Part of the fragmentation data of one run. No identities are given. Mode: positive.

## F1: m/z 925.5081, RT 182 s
++++ (50-100%)	925.5125
+++ (15-50%)	116.0731, 186.0847, 308.1679, 346.2109, 409.1927, 453.9440, 542.3063, 625.8184, 626.3615, 697.7165, 698.2167, 730.5652, 787.1121, 796.4260, 803.4150, 804.9407, 820.4667, 840.9788, 858.4310, 871.8352, 894.0934, 901.8757, 908.0957, 915.8624, 916.0603, 922.0328, 922.4696

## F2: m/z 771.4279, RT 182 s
++++ (50-100%)	129.1034, 159.0798, 226.1504, 620.7030, 699.3624, 745.5419, 759.0563, 765.7327, 766.2510, 767.1202, 768.7401
+++ (15-50%)	131.0829, 200.1022, 200.1363, 298.1746, 311.0250, 561.2789, 618.0553, 643.5817, 696.7327, 697.0711, 697.2313, 699.8636, 706.9673, 745.4049, 758.0200, 765.5736, 767.7942

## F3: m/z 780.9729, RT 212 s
++++ (50-100%)	86.0966, 120.0821
+++ (15-50%)	84.0425, 129.1032, 130.0655, 159.0921, 159.1197, 169.0967, 185.1293, 199.0691, 201.1264, 202.1234, 217.0834, 223.1562, 245.0800, 284.1614, 663.6462, 681.5882, 711.3513, 721.5245, 740.9446, 752.4835, 755.2156, 761.1329, 761.8216, 771.2282, 773.2981, 774.3830

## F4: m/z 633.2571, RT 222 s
++++ (50-100%)	633.2532
+++ (15-50%)	299.1414
++ (4-15%)	185.1689, 229.1006, 230.1333, 271.2037, 283.1054, 286.1377, 300.1420, 301.1558, 302.1246, 308.1278, 309.1231, 343.1555, 400.1681, 427.1448, 427.1738, 469.8474, 535.6618, 573.1578, 612.2693
+ (0-4%)	110.0722, 174.1339, 217.1015, 225.0988, 396.9231, 449.2014, 459.3470

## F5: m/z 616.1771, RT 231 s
++++ (50-100%)	616.1782
++ (4-15%)	498.1416, 557.1640, 559.1696, 614.1788
+ (0-4%)	232.9155, 243.9428, 260.8466, 299.1388, 312.9696, 329.2205, 363.2947, 383.3391, 393.9706, 413.9772, 446.4805, 475.9902, 476.1850, 494.9402, 499.1474, 500.1542, 523.5258, 540.0035, 555.1595, 558.1633, 561.2068, 604.0758, 613.6938

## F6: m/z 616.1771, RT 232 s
++++ (50-100%)	616.1764
+++ (15-50%)	557.1627
++ (4-15%)	498.1480, 558.1670, 614.1838
+ (0-4%)	223.9382, 373.0712, 472.1475, 477.9877, 483.1381, 484.1292, 494.1938, 496.1541, 497.1385, 499.1512, 511.7978, 540.0178, 542.1597, 542.3497, 555.1671, 556.1647, 559.1700, 559.7433

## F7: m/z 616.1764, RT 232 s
++++ (50-100%)	616.1769
++ (4-15%)	498.1497, 557.1632, 558.1666, 614.1815
+ (0-4%)	497.1431, 499.1541, 500.1512, 555.1675, 556.1744, 559.1677, 614.1153

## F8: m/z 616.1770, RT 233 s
++++ (50-100%)	616.1778
++ (4-15%)	498.1503, 557.1643, 558.1670, 614.1822
+ (0-4%)	483.1297, 496.1529, 497.1453, 499.1523, 555.1649, 556.1722, 559.1688

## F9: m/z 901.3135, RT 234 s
++++ (50-100%)	616.1763
+++ (15-50%)	617.1786
++ (4-15%)	557.1591, 614.1772, 615.1853, 618.1864
+ (0-4%)	558.1708

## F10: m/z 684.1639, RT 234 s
++++ (50-100%)	656.1661
+++ (15-50%)	521.1362, 594.1707, 657.1678, 658.1717
++ (4-15%)	104.0545, 251.1150, 288.1528, 459.3779, 497.1486, 498.0072, 511.4551, 522.1598, 579.1477, 593.1699, 595.0631, 595.1758, 596.1788, 612.1673, 615.9795, 616.1805, 627.1663, 638.1658, 639.3354, 646.1499, 654.1695, 658.2282, 677.0947

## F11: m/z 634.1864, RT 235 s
++++ (50-100%)	632.1705
+++ (15-50%)	110.0704, 173.1302, 189.1134, 284.1114, 366.1837, 534.6299, 562.0505, 572.1711, 579.3273, 582.9286, 620.1495, 634.1793
++ (4-15%)	133.9744, 185.1764, 339.2646, 373.0243, 383.4667, 445.6768, 459.3569, 460.1078, 501.1396, 545.8295, 590.1566, 593.5525, 613.2269, 616.1839, 632.0135

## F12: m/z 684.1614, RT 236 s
++++ (50-100%)	656.1705
+++ (15-50%)	521.1402, 594.1647, 657.1655
++ (4-15%)	112.0754, 498.1562, 519.1474, 522.1440, 586.3196, 593.1573, 595.1680, 612.1817, 616.1880, 626.1475, 638.1460, 639.1790, 654.1739, 655.1804, 658.1785, 659.1791, 663.8096
+ (0-4%)	129.1072, 231.1727, 325.2030, 367.2266, 582.1652, 624.8726, 636.4830

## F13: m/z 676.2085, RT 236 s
++++ (50-100%)	616.1769
+++ (15-50%)	617.1888
++ (4-15%)	197.1235, 258.1103, 433.1202, 494.3025, 495.1377, 523.7568, 557.1790, 557.4293, 608.7919, 614.1855, 616.1147, 618.1752, 618.2232, 619.1559, 619.2019, 632.1771, 633.1820, 656.1793, 657.1824
+ (0-4%)	102.0595, 159.0904, 248.0476, 286.1466, 408.2446, 568.2773, 583.1017

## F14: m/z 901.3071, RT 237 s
++++ (50-100%)	616.1766
+++ (15-50%)	617.1757
++ (4-15%)	129.1032, 557.1683, 614.1768, 615.1851, 618.1802
+ (0-4%)	366.1404, 558.1721, 624.1071, 866.6841, 894.1670, 896.6548

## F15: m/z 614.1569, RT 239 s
++++ (50-100%)	557.1624
+++ (15-50%)	498.1490, 499.1531, 558.1630
++ (4-15%)	555.1674, 559.1675, 572.1502
+ (0-4%)	483.1266, 486.1439, 496.1589, 497.1472, 500.1577, 556.1702, 612.1635

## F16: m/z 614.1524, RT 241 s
++++ (50-100%)	557.1615, 558.1646
+++ (15-50%)	498.1494, 572.1555
++ (4-15%)	499.1468, 500.1553, 555.1712, 556.1694, 559.1746, 573.1550, 612.1635
+ (0-4%)	110.0685, 168.0667, 194.0298, 437.3239, 460.1816, 462.2031, 476.1794, 484.1274, 499.0630, 528.1247, 529.1645, 536.5877, 571.1517, 579.9360, 585.9321, 599.2512

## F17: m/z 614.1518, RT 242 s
++++ (50-100%)	557.1661
+++ (15-50%)	498.1509, 558.1640
++ (4-15%)	499.1521, 555.1600, 556.1362, 559.1726, 572.1544, 573.1490
+ (0-4%)	194.0787, 299.1385, 470.0878, 480.2216, 484.1345, 486.1533, 496.1621, 500.1319, 500.1672, 512.9166, 528.1353, 533.8597, 538.2202, 556.1739, 556.8607, 571.1707, 575.1552, 605.9769, 612.1604

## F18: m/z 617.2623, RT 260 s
++++ (50-100%)	462.2016, 476.1768, 480.2142, 558.1744, 572.1512, 599.2479, 614.1692
+++ (15-50%)	195.0912, 255.1233, 269.9380, 287.1316, 299.1394, 351.9593, 413.9814, 461.1837, 463.1979, 477.2000, 488.0660, 494.1854, 498.1552, 512.7017, 526.3074, 539.9993, 558.4620, 582.2462, 583.2527, 592.0875, 615.1664

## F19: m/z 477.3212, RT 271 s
++++ (50-100%)	477.3172
+++ (15-50%)	299.1366
++ (4-15%)	157.0980, 159.1155, 189.1633, 192.1444, 233.1990, 263.0226, 263.2383, 269.1264, 278.1929, 288.1781, 291.2332, 297.1269, 303.2372, 327.2381, 358.2018, 369.1590, 427.3230, 442.1052, 445.3273, 452.1756, 460.3105, 461.1896, 470.7116

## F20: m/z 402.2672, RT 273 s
++++ (50-100%)	402.2649
+++ (15-50%)	158.0979, 287.1869, 356.2603
++ (4-15%)	173.1140, 181.0819, 198.1311, 214.1606, 246.1514, 254.0892, 255.2136, 267.8209, 280.2391, 287.1592, 293.8098, 345.2238, 354.8687, 357.2589, 357.9971, 358.8471, 383.3330, 385.2611, 385.3105, 387.2925, 400.7614

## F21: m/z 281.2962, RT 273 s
++++ (50-100%)	281.2959
++ (4-15%)	81.0673, 119.9536, 125.0952, 135.1142, 147.1135, 174.9763, 206.8728, 215.1046, 215.9309, 225.1841, 240.8935, 241.1050, 262.2285, 279.0966

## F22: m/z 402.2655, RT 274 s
++++ (50-100%)	402.2648
+++ (15-50%)	356.2583
++ (4-15%)	83.0702, 153.9751, 159.1065, 160.1123, 172.1155, 192.1862, 225.0765, 225.9888, 230.0729, 248.0115, 270.1847, 283.2634, 299.1482, 300.0839, 301.1931, 304.2485, 307.9756, 357.2672, 357.3090, 358.9375, 370.0673, 375.2171, 377.0103, 377.9984, 385.3174, 400.2736

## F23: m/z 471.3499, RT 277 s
++++ (50-100%)	471.3537
++ (4-15%)	140.0723, 161.1330, 184.1421, 194.9440, 204.9417, 209.1920, 219.1027, 219.2173, 231.1605, 235.1656, 252.9748, 256.1696, 278.0999, 287.1851, 297.2198, 303.2523, 318.2630, 330.0298, 340.9655, 342.9341, 359.1575, 390.7849, 394.2545, 409.2427, 411.2218, 429.5204, 432.3598

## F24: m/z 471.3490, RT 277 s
++++ (50-100%)	471.3507
++ (4-15%)	81.0697, 120.8523, 167.9496, 173.0829, 183.1045, 194.9427, 243.0479, 243.1463, 251.0464, 264.9603, 265.2232, 271.1432, 288.2057, 307.2279, 318.2643, 362.8378, 364.2544, 365.2970, 382.1537, 386.7924, 395.7495, 401.3414, 426.2950, 445.1648, 450.3646, 453.3326, 462.3652

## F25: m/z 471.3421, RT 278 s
++++ (50-100%)	471.3487
+++ (15-50%)	435.3265
++ (4-15%)	117.9616, 135.1203, 136.1162, 161.1319, 169.0265, 171.0338, 174.1408, 185.0406, 196.9263, 212.9555, 229.1944, 231.8954, 233.8341, 273.2374, 289.1411, 304.0678, 305.1808, 328.0083, 363.2509, 390.0693, 405.3275, 407.3253, 409.7627, 433.3311, 439.2561, 467.3188

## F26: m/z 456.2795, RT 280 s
++++ (50-100%)	456.2786
+++ (15-50%)	354.2031, 403.3127, 410.2734
++ (4-15%)	207.1195, 207.1739, 223.1726, 284.8099, 296.1395, 297.2182, 301.1808, 307.2271, 313.1668, 314.1832, 328.1836, 331.8032, 337.2317, 340.1861, 345.2364, 370.2343, 371.6801, 378.2008, 401.2988, 409.3272, 411.2864, 419.2885, 422.8494, 441.3472

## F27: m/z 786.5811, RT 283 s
++++ (50-100%)	184.0732
++ (4-15%)	120.0800, 137.0822, 181.1086, 185.0844, 267.1914, 372.2029, 378.1754, 411.0458, 465.9475, 508.6609, 528.2633, 596.6943, 605.8344, 632.3027, 635.1814, 651.5818, 676.8790, 694.2770, 700.7661, 712.4097, 730.3516, 743.0336, 745.3621, 760.5839, 761.1661, 780.6322, 784.5927

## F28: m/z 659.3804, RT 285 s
++++ (50-100%)	659.3793
+++ (15-50%)	483.3447, 484.3511, 616.1722, 617.1722
++ (4-15%)	87.0577, 110.0734, 111.0219, 150.0714, 169.0995, 207.1260, 212.1264, 259.1111, 327.6854, 329.2520, 337.1715, 420.0154, 470.9919, 471.7650, 482.3555, 494.1115, 547.6104, 548.6039, 572.8378, 639.4060, 641.3512, 641.4789, 657.2877

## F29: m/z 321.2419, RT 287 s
++++ (50-100%)	319.2270
+++ (15-50%)	107.0499, 107.0855, 111.1188, 135.9909, 171.1779, 177.0542, 206.0580, 228.0805, 243.0547, 245.0878, 259.2401, 263.8680, 273.0572, 302.8168, 305.1919, 305.2263

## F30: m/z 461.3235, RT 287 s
++++ (50-100%)	461.3235
+++ (15-50%)	151.1112, 165.0924, 423.2050, 445.3215, 459.3088, 459.3334
++ (4-15%)	113.0606, 117.0712, 128.0592, 169.1042, 185.1331, 189.1335, 191.1062, 199.1368, 201.1695, 209.0101, 213.7918, 241.1544, 287.1014, 288.2524, 291.2448, 305.2510, 313.7870, 345.2360, 349.2533, 351.0746, 420.1918

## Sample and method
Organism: Homo sapiens
Acquired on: maXis
Preparation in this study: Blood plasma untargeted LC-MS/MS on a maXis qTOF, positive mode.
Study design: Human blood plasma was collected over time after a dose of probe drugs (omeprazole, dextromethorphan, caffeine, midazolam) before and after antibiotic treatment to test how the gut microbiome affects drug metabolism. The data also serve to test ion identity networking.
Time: 300 min after dosing
Clinical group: after antibiotics
Material: blood plasma
Method: LC-MS/MS positive mode maXis
Treatment: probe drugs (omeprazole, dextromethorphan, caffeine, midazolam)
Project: INN - Drug Metabolism Blood
Keywords: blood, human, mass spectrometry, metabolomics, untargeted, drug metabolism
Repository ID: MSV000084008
